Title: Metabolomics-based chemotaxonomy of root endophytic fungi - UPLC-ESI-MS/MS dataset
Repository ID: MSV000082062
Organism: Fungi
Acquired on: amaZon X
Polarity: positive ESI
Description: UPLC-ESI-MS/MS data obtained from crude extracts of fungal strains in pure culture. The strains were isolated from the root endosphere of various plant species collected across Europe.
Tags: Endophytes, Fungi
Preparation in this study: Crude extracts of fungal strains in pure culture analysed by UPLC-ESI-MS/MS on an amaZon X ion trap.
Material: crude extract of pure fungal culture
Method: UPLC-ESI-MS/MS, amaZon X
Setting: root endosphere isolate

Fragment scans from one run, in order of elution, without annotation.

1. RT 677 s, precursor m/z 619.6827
499.346 999;
500.308 328;
501.328 46;
539.319 189;
540.332 43

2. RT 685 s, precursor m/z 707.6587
587.346 999;
588.355 309

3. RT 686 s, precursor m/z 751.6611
569.269 82;
631.384 999;
632.392 322;
633.375 93;
709.255 115;
710.288 75;
711.260 41;
731.526 65

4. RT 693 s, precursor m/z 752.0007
587.287 49;
588.325 72;
631.414 999;
632.392 514;
633.361 184;
663.313 43;
705.225 58;
709.335 595;
710.348 167;
711.323 225;
733.275 60;
734.604 73

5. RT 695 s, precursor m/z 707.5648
525.339 78;
587.373 999;
588.361 286;
589.273 54;
687.336 42;
693.224 60

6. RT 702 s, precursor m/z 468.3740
311.307 287;
312.298 89;
326.314 52;
328.321 108;
368.331 999;
369.318 247;
449.291 46;
451.299 54

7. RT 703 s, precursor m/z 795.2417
349.680 74;
368.093 82;
393.242 358;
394.157 105;
439.186 999;
440.220 170;
441.159 109;
513.349 73;
559.177 84;
560.005 76;
655.378 110;
656.438 68;
675.403 855;
676.416 218;
691.285 70;
723.266 84;
731.375 184;
732.413 108;
747.308 113;
775.389 123;
776.484 89;
792.277 95

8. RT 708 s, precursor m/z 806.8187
266.078 103;
384.178 878;
385.150 201;
386.080 45;
402.141 58;
545.173 400;
546.168 114;
645.246 999;
646.251 324

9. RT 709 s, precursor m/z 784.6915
234.054 51;
244.102 450;
245.085 89;
262.108 999;
263.153 130;
362.141 166;
363.126 69;
393.268 61;
429.170 164;
495.196 112;
523.233 316;
524.186 56;
541.132 114;
542.060 51;
623.252 85;
624.205 49;
655.371 141;
656.392 122;
756.332 95

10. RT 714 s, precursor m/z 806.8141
266.064 94;
284.107 72;
384.144 858;
385.145 219;
402.189 53;
545.214 416;
546.225 124;
645.252 999;
646.243 301

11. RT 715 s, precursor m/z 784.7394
234.078 112;
244.108 579;
245.132 99;
262.080 999;
263.097 101;
362.153 242;
441.166 52;
495.181 51;
523.230 330;
524.236 50;
541.141 260;
623.234 87;
655.384 52;
756.315 233;
757.337 53;
764.295 51;
764.617 50;
766.095 58;
766.458 104;
779.576 73;
780.492 68;
781.510 90

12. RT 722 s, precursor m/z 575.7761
349.027 121;
367.234 131;
377.179 137;
393.131 196;
395.352 212;
413.354 308;
414.272 170;
416.206 166;
455.273 610;
476.203 999;
477.255 158;
495.178 193;
514.173 145;
532.272 130;
545.660 165;
548.266 113;
551.709 114;
552.077 117;
556.338 160;
558.279 426;
559.156 151;
565.866 130

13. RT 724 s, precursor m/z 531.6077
265.053 228;
274.166 246;
274.946 193;
349.229 281;
363.084 174;
372.136 226;
397.272 452;
405.137 282;
411.192 239;
433.047 229;
446.015 185;
451.241 620;
458.667 177;
484.221 207;
485.160 216;
487.359 310;
489.187 207;
496.184 255;
512.354 999;
513.249 846;
514.314 180;
515.299 248

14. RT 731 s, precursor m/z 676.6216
218.055 196;
232.049 123;
336.195 943;
337.109 278;
350.148 576;
354.152 107;
449.246 171;
463.288 412;
481.252 496;
482.207 103;
549.208 311;
557.365 921;
558.378 299;
563.269 999;
564.242 192;
595.328 120;
603.243 122;
604.264 116;
619.362 128;
631.266 279;
657.295 230;
658.230 185

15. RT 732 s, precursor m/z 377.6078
128.990 103;
141.014 109;
149.088 87;
157.088 665;
158.109 101;
159.096 999;
167.019 75;
171.109 777;
172.014 98;
185.140 257;
195.180 107;
197.151 355;
209.140 85;
211.043 81;
223.120 102;
237.176 99;
251.125 289;
253.161 358;
265.156 91;
279.194 98;
293.176 110;
307.270 94

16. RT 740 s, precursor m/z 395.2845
131.053 148;
185.116 140;
213.033 231;
215.142 269;
252.147 233;
255.070 162;
269.131 319;
293.287 196;
303.159 154;
310.178 194;
311.240 552;
326.209 181;
338.272 138;
349.075 272;
368.069 145;
375.336 318;
376.331 305;
377.187 999;
377.432 464;
378.353 194;
382.709 307;
389.798 172

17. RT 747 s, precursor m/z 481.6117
283.141 41;
355.181 999;
356.246 185;
437.182 59;
453.424 106

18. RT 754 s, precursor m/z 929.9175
311.118 160;
383.206 105;
425.199 410;
426.196 90;
455.162 96;
467.164 69;
497.177 999;
498.167 192;
527.214 68;
569.199 66;
683.248 61;
815.335 212;
816.356 95;
911.433 149;
912.400 61

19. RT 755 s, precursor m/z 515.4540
265.102 196;
350.772 175;
374.180 98;
376.279 102;
415.186 525;
416.213 217;
439.080 104;
440.258 107;
441.229 118;
452.273 125;
457.356 999;
458.336 230;
459.384 110;
468.006 138;
469.184 185;
478.273 142;
479.016 97;
496.098 212;
496.944 110;
497.210 118;
498.212 145;
498.481 107

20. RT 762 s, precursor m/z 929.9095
311.132 403;
383.112 92;
425.210 808;
426.207 224;
455.184 254;
456.230 85;
497.193 999;
498.193 284;
509.118 68;
527.233 256;
569.220 406;
571.209 123;
641.208 132;
683.226 82;
807.550 110;
815.363 507;
816.286 153;
909.338 91;
911.374 367;
912.309 97;
912.566 75;
913.435 72

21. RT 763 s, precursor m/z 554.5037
376.225 999;
376.736 380;
377.211 133;
377.770 61;
537.331 66

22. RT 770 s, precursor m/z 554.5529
180.960 125;
255.084 197;
327.068 167;
354.992 164;
371.079 287;
377.233 116;
419.068 273;
442.234 231;
473.298 218;
479.240 131;
493.329 132;
495.319 186;
507.144 123;
510.333 152;
517.165 155;
535.230 216;
536.234 252;
537.271 999;
538.089 183;
538.333 198;
539.361 128;
543.648 258

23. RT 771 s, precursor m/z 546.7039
176.960 200;
305.204 243;
310.334 220;
368.239 187;
436.232 204;
446.122 238;
449.180 547;
465.196 192;
486.263 254;
487.132 315;
503.291 999;
506.213 340;
507.277 246;
509.220 293;
518.481 284;
518.669 200;
527.261 588;
528.070 239;
528.325 586;
529.258 915;
530.189 380;
530.391 243

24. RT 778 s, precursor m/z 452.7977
172.218 58;
184.230 76;
295.127 124;
309.138 495;
312.380 999;
313.378 173;
325.134 297;
410.132 69;
411.151 323;
413.215 285;
431.313 57;
431.952 133;
432.360 72;
432.705 52;
433.180 82;
435.317 77

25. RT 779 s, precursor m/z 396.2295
205.116 52;
251.180 49;
269.056 55;
278.325 138;
280.116 50;
311.173 102;
318.344 66;
320.255 258;
321.316 79;
336.373 59;
337.345 112;
338.301 203;
340.149 61;
351.264 51;
360.265 129;
362.328 294;
363.272 82;
364.275 128;
376.336 122;
377.249 999;
378.233 329;
393.459 55

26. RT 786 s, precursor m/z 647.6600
291.144 73;
329.115 89;
347.074 54;
367.121 57;
385.247 159;
441.280 417;
442.184 75;
527.302 80;
591.314 248;
592.325 74;
603.221 45;
607.477 55;
611.414 999;
612.400 257;
613.375 65;
628.494 51;
629.259 95;
630.156 52

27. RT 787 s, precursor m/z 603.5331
283.205 213;
337.191 218;
349.089 203;
377.293 999;
378.164 239;
433.437 247;
483.338 810;
518.342 246;
523.261 301;
557.179 354;
559.275 247;
560.322 246;
561.370 257;
571.385 509;
575.188 204;
583.327 603;
584.363 890;
585.322 607;
586.295 942;
587.437 402;
599.187 393;
599.507 210

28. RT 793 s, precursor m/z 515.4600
256.267 86;
257.236 82;
283.314 57;
284.192 59;
395.310 999;
396.296 237;
411.289 51;
435.280 303;
436.294 72

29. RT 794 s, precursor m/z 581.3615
223.152 130;
251.110 148;
264.311 206;
282.214 405;
300.228 544;
301.264 205;
351.187 305;
366.240 257;
379.181 293;
393.183 207;
394.177 323;
395.179 457;
423.259 752;
424.255 178;
439.191 769;
457.395 295;
535.300 755;
536.299 330;
544.457 222;
547.420 131;
562.475 999;
563.568 336

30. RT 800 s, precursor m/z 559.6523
439.324 999;
440.330 232;
479.306 198;
480.260 57

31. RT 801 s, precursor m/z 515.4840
324.117 46;
391.318 54;
395.310 999;
396.345 324;
411.370 76;
435.292 662;
436.263 146;
498.538 47;
499.117 45

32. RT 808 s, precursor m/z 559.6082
391.259 51;
439.311 999;
440.312 209;
479.312 298;
480.315 54;
540.221 58;
541.203 73

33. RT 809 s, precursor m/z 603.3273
483.346 999;
484.354 258;
485.272 47;
499.312 42;
523.310 220;
524.315 62

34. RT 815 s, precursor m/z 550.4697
282.250 75;
294.294 667;
295.291 136;
300.266 88;
370.255 999;
370.742 469;
371.260 210;
371.770 87;
532.518 63

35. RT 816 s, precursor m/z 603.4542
483.343 999;
484.326 270;
523.302 236;
524.385 69

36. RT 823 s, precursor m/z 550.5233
239.124 69;
282.216 69;
283.165 122;
294.285 999;
295.256 148;
296.281 109;
300.237 258;
301.236 57;
327.271 63;
360.243 59;
370.266 539;
370.779 258;
371.246 105;
371.754 79;
419.313 107;
475.299 57;
505.262 104;
507.349 395;
513.237 64;
531.220 102;
532.412 177;
533.371 101

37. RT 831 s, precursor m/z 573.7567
193.097 524;
277.277 260;
337.226 300;
415.128 276;
431.205 289;
439.351 267;
445.182 349;
455.394 911;
463.327 385;
493.172 269;
495.169 280;
515.204 260;
527.200 328;
528.289 411;
531.269 327;
535.247 530;
536.384 999;
537.270 557;
554.348 693;
555.258 675;
556.355 788;
557.296 305

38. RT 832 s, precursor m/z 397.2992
199.119 87;
227.078 95;
241.107 98;
251.130 140;
255.137 65;
269.165 434;
270.122 82;
271.221 115;
283.214 74;
284.272 63;
293.181 196;
294.223 147;
297.206 104;
307.174 206;
311.208 999;
312.148 174;
321.382 59;
325.196 71;
326.228 103;
366.313 78;
377.263 972;
378.325 278

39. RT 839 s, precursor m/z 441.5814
175.173 239;
186.079 431;
187.115 211;
191.203 218;
198.129 296;
200.110 197;
254.209 195;
271.078 318;
308.137 207;
315.068 171;
326.156 283;
327.102 206;
331.264 168;
341.130 407;
345.178 296;
375.307 178;
383.255 178;
391.209 168;
408.334 181;
423.273 999;
424.302 318;
425.201 343

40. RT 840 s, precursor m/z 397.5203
166.960 376;
195.934 579;
197.178 396;
200.035 396;
210.147 516;
226.272 384;
252.129 378;
255.173 491;
256.233 367;
261.275 497;
270.288 675;
280.201 376;
284.267 606;
297.088 836;
298.300 520;
312.196 587;
326.063 999;
348.147 405;
369.209 460;
378.248 556;
379.275 959;
380.227 847

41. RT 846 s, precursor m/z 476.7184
250.228 105;
430.401 57;
458.345 999;
459.290 294;
460.335 82

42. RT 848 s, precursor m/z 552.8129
270.233 45;
282.275 76;
296.267 999;
297.251 306;
300.295 151;
477.337 386;
478.361 104;
479.245 55;
491.209 70;
507.261 55;
516.447 52;
534.236 66;
534.599 76;
535.309 77;
535.526 61

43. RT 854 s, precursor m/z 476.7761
226.093 69;
250.284 92;
252.196 112;
386.353 51;
388.299 46;
404.420 222;
430.415 76;
432.355 40;
458.341 999;
459.335 370;
460.311 210

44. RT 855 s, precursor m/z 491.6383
195.127 71;
218.899 57;
280.210 47;
318.241 47;
377.238 404;
379.243 999;
380.218 153;
427.460 56;
433.369 96;
445.107 57;
445.412 69;
450.221 65;
460.244 90;
471.304 52;
473.261 87;
489.214 49

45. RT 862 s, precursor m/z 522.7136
268.223 57;
270.300 906;
271.146 65;
296.307 86;
298.335 999;
299.264 195;
419.242 58;
461.266 47;
489.319 57

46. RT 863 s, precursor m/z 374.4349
109.022 90;
110.048 999;
111.084 95;
151.022 125;
167.115 70;
207.043 116;
247.016 214;
248.178 151;
249.123 296;
262.928 81;
265.209 90;
291.119 125;
294.117 118;
317.241 116;
318.147 89;
321.117 182;
324.084 152;
327.269 80;
345.087 76;
345.300 185;
356.029 90;
356.243 113

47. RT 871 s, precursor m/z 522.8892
151.040 780;
152.024 108;
225.039 146;
238.926 262;
255.167 195;
270.244 952;
275.146 211;
296.281 146;
297.116 237;
298.307 999;
350.199 107;
373.270 127;
417.340 173;
419.351 146;
463.410 112;
465.431 355;
471.483 165;
476.308 176;
477.240 139;
503.268 223;
503.477 108;
506.270 152

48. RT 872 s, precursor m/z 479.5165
184.050 53;
197.078 999;
198.166 80;
215.077 168;
249.236 66;
252.216 44;
253.131 41;
388.389 41;
444.317 43;
459.299 59;
460.422 296;
462.335 160;
463.460 74

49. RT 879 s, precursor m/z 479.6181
146.049 70;
184.143 95;
197.062 999;
215.017 134;
226.069 90;
239.085 110;
252.237 286;
254.297 124;
271.147 90;
281.210 103;
419.211 71;
432.353 310;
435.116 141;
436.159 72;
437.141 103;
442.938 75;
446.180 66;
447.349 131;
460.346 843;
460.505 116;
461.382 191;
462.247 145

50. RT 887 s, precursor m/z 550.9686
239.111 43;
283.130 50;
296.298 56;
297.270 51;
298.333 359;
299.330 135;
341.153 49;
385.345 47;
393.150 54;
405.291 44;
447.335 40;
465.195 103;
489.308 55;
491.402 74;
505.307 46;
533.252 108;
534.765 47;
535.316 999

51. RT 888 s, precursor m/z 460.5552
148.062 159;
149.180 108;
152.101 211;
162.174 111;
165.041 148;
175.114 119;
184.022 130;
192.115 309;
193.050 400;
204.168 205;
210.121 525;
211.080 209;
222.148 187;
233.282 236;
250.235 311;
303.162 126;
305.177 137;
318.190 115;
424.340 122;
431.741 115;
442.354 999;
443.238 316

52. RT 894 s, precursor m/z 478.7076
226.112 51;
252.305 259;
253.258 42;
460.381 999;
461.391 362;
462.410 74

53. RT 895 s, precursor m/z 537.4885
197.088 121;
213.071 77;
255.121 999;
256.132 140;
491.348 46

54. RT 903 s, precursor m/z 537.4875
197.048 104;
213.060 46;
214.091 44;
255.138 999;
256.225 48;
371.393 43;
419.231 62;
479.260 49;
491.251 91;
492.283 43;
497.128 126;
497.304 47;
518.258 40;
519.325 80

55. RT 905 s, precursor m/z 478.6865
226.068 46;
252.219 246;
388.308 43;
390.310 89;
406.325 50;
432.450 74;
460.334 999;
461.379 348;
462.404 100

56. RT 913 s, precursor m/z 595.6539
213.081 45;
255.091 305;
271.107 167;
313.169 999;
314.182 129

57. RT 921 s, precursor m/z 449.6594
130.052 40;
156.960 40;
172.078 127;
200.015 999;
201.007 211;
202.108 44;
319.022 47;
404.404 464;
405.378 153;
432.180 52

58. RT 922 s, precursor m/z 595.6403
255.118 270;
256.081 54;
271.128 168;
272.026 46;
313.165 999;
314.128 119;
509.258 72;
576.419 65;
577.263 90

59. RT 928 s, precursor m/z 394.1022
199.113 75;
211.113 67;
251.139 68;
267.185 143;
268.134 999;
269.143 319;
283.215 52;
291.216 42;
309.133 41;
335.261 158;
336.211 49;
375.252 46

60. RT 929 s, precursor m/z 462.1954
147.134 41;
162.005 41;
164.133 49;
192.138 138;
193.114 100;
194.115 55;
204.118 104;
210.151 426;
211.155 48;
222.141 139;
252.277 214;
253.261 47;
350.285 46;
366.302 150;
384.246 98;
402.441 46;
414.418 46;
416.353 136;
426.380 79;
427.280 42;
444.340 999;
445.395 367
